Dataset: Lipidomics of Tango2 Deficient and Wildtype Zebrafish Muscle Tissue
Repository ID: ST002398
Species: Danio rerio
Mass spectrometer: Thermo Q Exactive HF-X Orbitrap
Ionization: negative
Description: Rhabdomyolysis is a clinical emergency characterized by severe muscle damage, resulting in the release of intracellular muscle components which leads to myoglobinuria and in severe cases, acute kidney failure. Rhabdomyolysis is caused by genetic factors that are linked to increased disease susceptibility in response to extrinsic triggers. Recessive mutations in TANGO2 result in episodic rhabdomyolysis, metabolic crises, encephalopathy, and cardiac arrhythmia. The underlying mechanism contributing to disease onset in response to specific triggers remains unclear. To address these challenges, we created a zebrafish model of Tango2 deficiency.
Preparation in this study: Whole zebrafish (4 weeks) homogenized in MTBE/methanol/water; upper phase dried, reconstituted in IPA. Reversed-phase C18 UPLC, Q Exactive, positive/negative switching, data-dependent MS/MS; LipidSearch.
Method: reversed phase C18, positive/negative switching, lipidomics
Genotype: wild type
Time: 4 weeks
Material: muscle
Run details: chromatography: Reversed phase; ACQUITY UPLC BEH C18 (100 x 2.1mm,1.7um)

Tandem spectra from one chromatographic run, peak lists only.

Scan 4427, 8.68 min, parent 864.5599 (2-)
711.590, 100.00
650.049, 44.76
581.048, 43.49
436.023, 52.69
435.018, 36.09
428.875, 37.62
301.650, 55.43

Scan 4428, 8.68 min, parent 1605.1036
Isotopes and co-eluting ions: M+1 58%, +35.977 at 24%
962.656, 8.73
764.529, 16.42
418.317, 7.92
280.235, 26.61
279.233, 100.00
278.219, 15.28
277.218, 61.33
215.617, 34.47
215.591, 60.21
148.473, 8.17
137.953, 8.83

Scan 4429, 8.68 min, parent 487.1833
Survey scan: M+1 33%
487.183, 64.75
466.995, 3.01
447.004, 4.00
426.990, 3.68
259.107, 100.00
173.059, 6.21
85.969, 2.87
85.040, 7.19
73.040, 64.75
62.955, 2.44

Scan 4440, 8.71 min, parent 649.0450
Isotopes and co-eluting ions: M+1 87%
649.046, 100.00
629.038, 3.26
580.052, 2.07
435.021, 19.29
407.265, 1.89
387.025, 2.57
347.010, 1.92
227.961, 1.50
213.015, 3.34
202.819, 1.48
60.930, 3.51

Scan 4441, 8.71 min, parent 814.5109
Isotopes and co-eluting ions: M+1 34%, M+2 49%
701.850, 11.15
426.207, 5.37
307.222, 5.20
305.250, 50.34
303.234, 37.60
301.218, 37.26
301.070, 4.67
279.233, 100.00
277.218, 70.90
262.862, 4.67
257.229, 12.56
224.070, 8.06
168.043, 18.86
105.001, 4.67
78.958, 26.22
71.984, 4.80
60.924, 10.24
59.013, 5.88

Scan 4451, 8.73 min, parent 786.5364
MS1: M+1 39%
726.513, 5.68
702.016, 6.02
329.249, 31.91
303.234, 12.36
285.260, 5.55
279.235, 12.76
277.218, 100.00
253.218, 4.99
241.217, 80.22
239.203, 8.51
196.038, 5.87
140.012, 5.27
78.958, 11.00
60.928, 11.49

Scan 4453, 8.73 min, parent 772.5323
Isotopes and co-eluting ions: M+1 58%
702.077, 11.76
668.592, 7.55
588.279, 9.48
462.302, 36.89
444.288, 15.93
409.165, 6.97
327.233, 100.00
283.244, 51.12
265.218, 22.75
249.186, 8.39
241.144, 6.62
178.030, 7.31
168.042, 17.40
78.958, 44.78
75.895, 5.36
66.039, 6.00
60.928, 7.11
60.925, 15.20
59.013, 9.66

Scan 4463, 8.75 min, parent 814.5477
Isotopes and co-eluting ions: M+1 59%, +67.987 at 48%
682.942, 5.33
327.687, 4.26
327.232, 5.78
305.249, 53.37
303.234, 50.29
301.710, 5.69
301.218, 49.56
288.035, 3.91
279.234, 100.00
277.218, 40.58
257.228, 9.42
224.069, 11.54
190.784, 4.90
183.811, 4.27
168.043, 17.93
147.006, 3.50
78.958, 22.29
60.935, 7.00
60.933, 4.06
59.013, 8.83

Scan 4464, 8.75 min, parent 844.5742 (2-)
1402.902, 7.40
631.438, 7.01
613.214, 7.70
613.098, 6.55
480.311, 20.38
462.300, 26.66
453.221, 6.39
364.188, 10.88
329.020, 6.59
324.609, 6.88
301.660, 12.36
295.190, 6.54
293.174, 12.03
283.265, 100.00
251.957, 6.55
217.539, 6.03
215.504, 28.43
215.477, 42.73
196.038, 16.88
185.155, 31.84
183.139, 6.28
180.043, 10.32
178.027, 10.33
152.736, 5.50
141.092, 14.07
140.012, 21.58
122.000, 16.33

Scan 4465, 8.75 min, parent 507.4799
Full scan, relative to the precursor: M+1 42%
507.479, 100.00
405.396, 1.45
389.048, 1.54
314.029, 1.28
304.993, 1.25
275.235, 1.28
141.973, 1.53

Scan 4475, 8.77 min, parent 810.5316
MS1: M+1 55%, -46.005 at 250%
750.496, 8.17
701.595, 12.62
652.866, 7.41
327.234, 35.28
324.822, 6.87
303.233, 48.63
301.218, 81.54
283.245, 19.18
257.229, 16.17
249.749, 7.56
241.242, 8.82
241.218, 100.00
224.068, 8.66
198.801, 7.07
196.038, 7.04
168.044, 7.98
149.963, 6.05
140.011, 19.63
79.999, 6.06
78.958, 21.37
60.931, 7.32
60.928, 15.75
59.013, 11.80

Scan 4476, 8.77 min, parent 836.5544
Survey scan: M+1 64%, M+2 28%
702.027, 23.01
698.603, 13.01
327.236, 12.38
301.218, 100.00
267.234, 83.59
257.228, 17.29
146.111, 9.48
78.958, 13.34
60.928, 24.39

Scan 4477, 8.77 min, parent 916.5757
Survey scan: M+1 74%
708.526, 16.72
702.065, 33.18
580.352, 16.91
327.232, 69.09
321.245, 100.00
283.243, 34.28
240.053, 13.35
142.993, 16.35
112.985, 35.77

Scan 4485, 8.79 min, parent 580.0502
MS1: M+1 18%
580.050, 100.00
560.043, 1.50
559.035, 1.62
549.771, 0.82
540.047, 0.84
491.043, 1.66
367.036, 8.49
219.014, 3.20
170.124, 0.73
168.931, 0.65
59.013, 1.00

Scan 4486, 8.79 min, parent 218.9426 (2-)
231.430, 11.12
202.888, 12.25
201.834, 24.36
199.000, 83.71
198.982, 46.70
190.992, 29.77
184.877, 14.25
179.011, 13.85
178.993, 61.24
175.037, 22.13
174.989, 100.00
170.987, 40.59
160.842, 68.61
160.672, 11.08
158.894, 14.96
154.991, 24.56
132.990, 30.64
129.867, 12.86
126.309, 11.11
99.836, 10.70
82.818, 10.24
69.834, 10.23
65.137, 10.44
60.574, 12.09

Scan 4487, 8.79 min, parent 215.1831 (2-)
221.534, 3.08
197.119, 7.19
196.552, 3.52
195.007, 12.37
194.988, 42.09
187.017, 3.56
186.999, 3.75
186.192, 3.10
182.860, 38.40
180.017, 3.39
175.000, 4.51
171.103, 3.89
170.871, 3.96
166.992, 26.20
159.042, 8.33
157.863, 27.73
153.128, 9.05
128.995, 11.08
126.880, 6.15
125.873, 100.00
116.995, 5.84
68.131, 3.22
61.593, 3.00
60.931, 3.63
60.928, 8.84
60.558, 2.80
59.508, 2.89
53.826, 2.78

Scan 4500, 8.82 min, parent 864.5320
784.083, 45.19
388.029, 51.38
225.767, 41.70
213.014, 100.00
71.962, 46.92

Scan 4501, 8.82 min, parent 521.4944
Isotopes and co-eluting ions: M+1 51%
521.495, 100.00
501.014, 6.38
481.006, 2.96
304.278, 2.48
299.783, 2.37
244.758, 1.84
131.143, 2.37
117.901, 2.21
113.102, 2.15
110.915, 2.11
57.034, 2.52

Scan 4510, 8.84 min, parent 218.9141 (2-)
229.223, 13.09
199.000, 66.44
198.982, 46.36
191.012, 10.65
190.993, 33.56
185.687, 10.22
178.993, 67.73
175.037, 26.73
174.990, 100.00
170.987, 41.02
160.841, 24.42
152.995, 12.67
142.897, 11.03
140.995, 12.49
132.990, 24.61
130.283, 10.12
102.864, 9.65
93.223, 12.47
66.966, 11.86
60.929, 27.49
57.277, 10.00
56.889, 10.26
50.160, 10.30

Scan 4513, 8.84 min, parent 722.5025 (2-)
701.680, 13.17
662.478, 8.21
315.255, 7.71
301.709, 15.43
301.218, 31.52
262.999, 6.22
255.233, 29.32
241.218, 18.70
227.201, 100.00
199.170, 38.89
157.262, 6.48
128.846, 7.81
100.822, 6.67
78.958, 10.11
60.927, 17.04
51.419, 5.76

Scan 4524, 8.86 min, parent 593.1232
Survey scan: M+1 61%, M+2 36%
593.124, 46.90
431.031, 9.68
415.003, 10.77
413.022, 8.00
396.991, 3.78
340.983, 24.95
223.029, 3.38
163.062, 5.59
89.042, 100.00
60.937, 5.52

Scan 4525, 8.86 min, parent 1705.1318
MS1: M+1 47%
815.552, 15.27
814.540, 16.24
711.901, 19.98
574.680, 8.96
482.933, 7.99
403.825, 7.72
327.235, 44.46
301.709, 24.12
283.245, 15.92
280.236, 25.37
279.234, 100.00
213.542, 7.95
168.044, 9.20
167.921, 7.53

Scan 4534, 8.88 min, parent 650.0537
650.051, 100.00
638.366, 3.85
573.091, 3.58
436.025, 11.25
435.024, 8.47
213.014, 19.21
96.083, 3.76
60.929, 7.87

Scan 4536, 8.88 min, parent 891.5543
702.067, 100.00
656.830, 77.73
452.177, 71.73
420.299, 66.11
331.680, 84.42
148.078, 66.06

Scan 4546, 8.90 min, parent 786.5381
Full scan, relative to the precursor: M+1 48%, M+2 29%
711.247, 15.14
583.088, 4.99
305.250, 25.93
303.233, 37.30
301.217, 22.51
296.194, 5.11
277.218, 84.23
257.228, 7.66
241.218, 100.00
168.043, 5.88
140.011, 7.41
78.958, 12.57
60.938, 6.81
60.935, 6.23

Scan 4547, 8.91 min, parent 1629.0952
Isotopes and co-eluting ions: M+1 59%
702.492, 32.32
637.157, 20.51
585.342, 23.38
505.336, 22.46
391.987, 22.68
327.232, 50.49
301.657, 80.57
279.233, 100.00
275.200, 84.23
255.232, 59.77
179.573, 20.75

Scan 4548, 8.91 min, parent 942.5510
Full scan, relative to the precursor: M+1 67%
701.366, 17.88
577.666, 11.44
204.845, 11.42
142.018, 10.69
112.985, 100.00
68.995, 10.69

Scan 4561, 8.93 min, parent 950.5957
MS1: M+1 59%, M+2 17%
895.149, 23.41
797.520, 25.76
728.292, 24.73
702.437, 39.28
653.365, 20.63
402.964, 20.64
355.266, 54.35
327.235, 100.00
311.271, 28.03
305.194, 20.91
296.884, 21.23
283.243, 67.92
271.164, 26.05
136.940, 22.12
78.958, 22.07

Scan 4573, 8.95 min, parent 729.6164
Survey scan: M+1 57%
701.929, 42.53
500.704, 43.77
155.978, 35.91
147.941, 34.28
60.926, 100.00

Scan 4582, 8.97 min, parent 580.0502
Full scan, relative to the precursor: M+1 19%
580.050, 100.00
560.042, 2.11
559.038, 1.93
491.044, 2.19
367.034, 8.11
281.251, 0.79
60.932, 1.76
